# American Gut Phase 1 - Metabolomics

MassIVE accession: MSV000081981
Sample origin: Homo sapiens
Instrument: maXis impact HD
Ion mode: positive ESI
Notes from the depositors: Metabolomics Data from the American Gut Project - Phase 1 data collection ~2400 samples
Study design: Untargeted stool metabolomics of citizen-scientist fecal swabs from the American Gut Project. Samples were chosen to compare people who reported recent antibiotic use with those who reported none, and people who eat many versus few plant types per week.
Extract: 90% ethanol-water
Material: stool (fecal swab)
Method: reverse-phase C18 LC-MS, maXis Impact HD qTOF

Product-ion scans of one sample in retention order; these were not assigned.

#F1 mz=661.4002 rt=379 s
85.101(45)
89.060(104)
133.087(177)
177.113(79)
221.138(61)
243.149(35)
247.207(53)
291.233(42)
451.227(55)
650.412(59)
650.906(30)
658.919(354)
659.423(249)
661.397(1000)

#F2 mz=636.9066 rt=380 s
89.059(153)
121.064(80)
133.086(350)
177.112(233)
199.128(65)
221.139(78)
247.206(67)
291.230(160)
451.233(86)
628.391(205)
628.899(127)
634.433(186)
634.932(158)
636.906(1000)

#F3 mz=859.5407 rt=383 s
133.089(15)
177.109(13)
199.089(17)
200.102(12)
227.133(14)
271.148(17)
292.237(16)
706.428(12)
773.432(32)
774.437(11)
855.589(75)
856.587(25)
857.572(12)
859.540(1000)

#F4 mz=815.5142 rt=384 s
89.059(13)
133.084(31)
287.145(10)
292.243(14)
729.421(17)
730.410(14)
794.531(16)
811.436(11)
811.561(40)
812.419(26)
812.570(36)
813.501(11)
813.995(11)
815.513(1000)

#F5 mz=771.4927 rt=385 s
121.067(12)
133.087(11)
247.203(16)
347.170(12)
435.216(12)
685.379(37)
686.376(16)
767.531(26)
768.000(16)
768.539(19)
768.972(27)
769.471(12)
769.523(17)
771.488(1000)

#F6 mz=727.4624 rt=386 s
365.246(13)
425.265(20)
485.289(20)
545.307(27)
605.333(28)
641.352(27)
642.354(12)
665.347(40)
666.350(21)
724.506(25)
724.954(18)
725.374(224)
725.473(13)
727.459(1000)

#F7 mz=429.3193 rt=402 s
137.100(5)
165.091(115)
166.094(10)
205.124(5)
429.319(1000)

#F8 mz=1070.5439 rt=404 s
213.163(222)
589.342(261)
649.372(436)
677.365(188)
709.415(231)
769.410(483)
829.446(201)
889.443(291)
949.445(248)
951.471(218)
1009.499(492)
1010.505(218)
1067.534(1000)
1068.539(500)

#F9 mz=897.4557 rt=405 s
223.152(77)
597.343(200)
657.355(93)
717.389(65)
718.381(74)
775.433(76)
835.456(80)
837.422(85)
839.434(126)
894.528(73)
894.560(69)
895.463(318)
895.594(103)
897.450(1000)

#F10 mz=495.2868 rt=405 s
89.059(65)
95.083(64)
133.085(85)
165.086(70)
297.169(59)
315.227(74)
375.255(82)
376.251(59)
434.342(53)
435.271(273)
436.272(57)
437.282(56)
493.308(116)
495.292(1000)

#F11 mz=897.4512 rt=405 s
201.161(47)
396.319(39)
597.350(39)
657.365(96)
658.369(53)
717.386(62)
777.416(44)
779.409(38)
780.396(38)
837.425(147)
838.436(116)
895.466(250)
895.618(39)
897.443(1000)

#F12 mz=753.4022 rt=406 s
131.086(89)
145.100(61)
157.120(70)
511.327(92)
569.331(60)
573.343(131)
633.361(124)
634.371(139)
693.382(277)
694.390(174)
695.377(63)
751.413(150)
751.513(353)
753.404(1000)

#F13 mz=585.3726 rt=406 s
89.059(71)
90.064(84)
97.104(79)
163.158(79)
177.111(133)
299.142(95)
522.316(163)
574.381(150)
582.331(362)
582.893(240)
583.347(122)
583.388(131)
583.419(90)
585.374(1000)

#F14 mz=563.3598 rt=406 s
89.062(121)
109.105(43)
133.087(57)
152.010(38)
177.112(117)
183.209(52)
265.170(47)
463.254(44)
552.369(49)
552.874(69)
559.993(45)
560.883(112)
561.389(262)
563.360(1000)

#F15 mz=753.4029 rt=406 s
119.083(94)
157.121(57)
453.289(79)
514.342(54)
573.332(79)
577.382(53)
633.370(112)
691.365(59)
691.390(76)
693.388(242)
694.391(188)
751.425(271)
751.517(430)
753.405(1000)

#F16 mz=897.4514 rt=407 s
209.134(53)
455.312(38)
537.328(79)
597.343(51)
715.396(39)
777.409(50)
778.398(37)
837.426(173)
839.439(52)
878.666(39)
894.505(60)
895.462(105)
895.614(65)
897.449(1000)

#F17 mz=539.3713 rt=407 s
85.101(510)
89.060(686)
133.087(1000)
166.089(510)
177.113(410)
232.132(301)
289.163(218)
439.259(310)
440.317(218)
530.363(987)
530.853(230)
531.384(260)
537.386(239)
539.369(498)

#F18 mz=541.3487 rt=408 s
89.059(160)
97.104(61)
117.088(130)
133.090(74)
155.104(78)
166.090(72)
177.113(86)
185.810(57)
188.106(76)
232.130(84)
323.729(58)
530.360(181)
538.874(120)
541.347(1000)

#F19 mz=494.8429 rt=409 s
85.102(446)
89.061(868)
133.085(1000)
166.093(510)
177.112(863)
188.104(630)
276.157(501)
375.250(507)
395.227(653)
435.270(603)
486.336(542)
486.837(994)
493.311(714)
494.840(836)

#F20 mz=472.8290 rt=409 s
89.061(1000)
113.134(164)
133.085(607)
144.077(164)
166.093(203)
177.109(409)
188.105(224)
232.133(187)
233.233(199)
251.049(280)
254.143(208)
373.212(321)
377.213(185)
464.315(799)

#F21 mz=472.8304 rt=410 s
89.060(1000)
133.085(569)
144.080(198)
177.111(347)
188.104(306)
210.117(272)
221.137(335)
232.129(284)
363.174(194)
373.218(604)
373.716(272)
464.320(396)
470.330(280)
472.828(198)

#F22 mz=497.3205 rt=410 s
89.061(181)
90.064(49)
95.084(55)
133.083(84)
163.148(65)
166.092(62)
188.098(49)
210.118(65)
254.146(58)
395.227(189)
435.273(88)
486.333(150)
495.295(414)
497.322(1000)

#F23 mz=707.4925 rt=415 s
177.110(5)
184.075(23)
687.516(5)
703.541(11)
704.491(6)
704.541(16)
705.553(7)
707.492(1000)

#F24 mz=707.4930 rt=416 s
89.063(10)
133.088(6)
184.072(59)
185.080(14)
243.174(6)
468.314(6)
648.707(5)
691.430(5)
703.539(12)
704.479(5)
704.562(18)
705.538(9)
707.491(1000)

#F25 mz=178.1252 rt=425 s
91.055(84)
110.085(65)
119.050(173)
149.114(72)
153.071(72)
178.124(1000)

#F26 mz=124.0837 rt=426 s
84.043(19)
124.087(1000)

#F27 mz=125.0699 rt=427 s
83.060(1000)
98.093(689)

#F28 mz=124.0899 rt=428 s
79.054(23)
84.035(25)
124.087(1000)

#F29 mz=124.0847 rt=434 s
83.061(46)
84.046(16)
84.057(24)
103.850(19)
107.060(24)
124.087(1000)

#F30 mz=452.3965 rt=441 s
85.100(68)
89.059(190)
98.983(83)
133.086(275)
177.113(65)
197.225(73)
239.147(288)
285.276(99)
286.279(74)
393.272(52)
435.311(42)
435.369(1000)
436.372(414)
437.371(57)
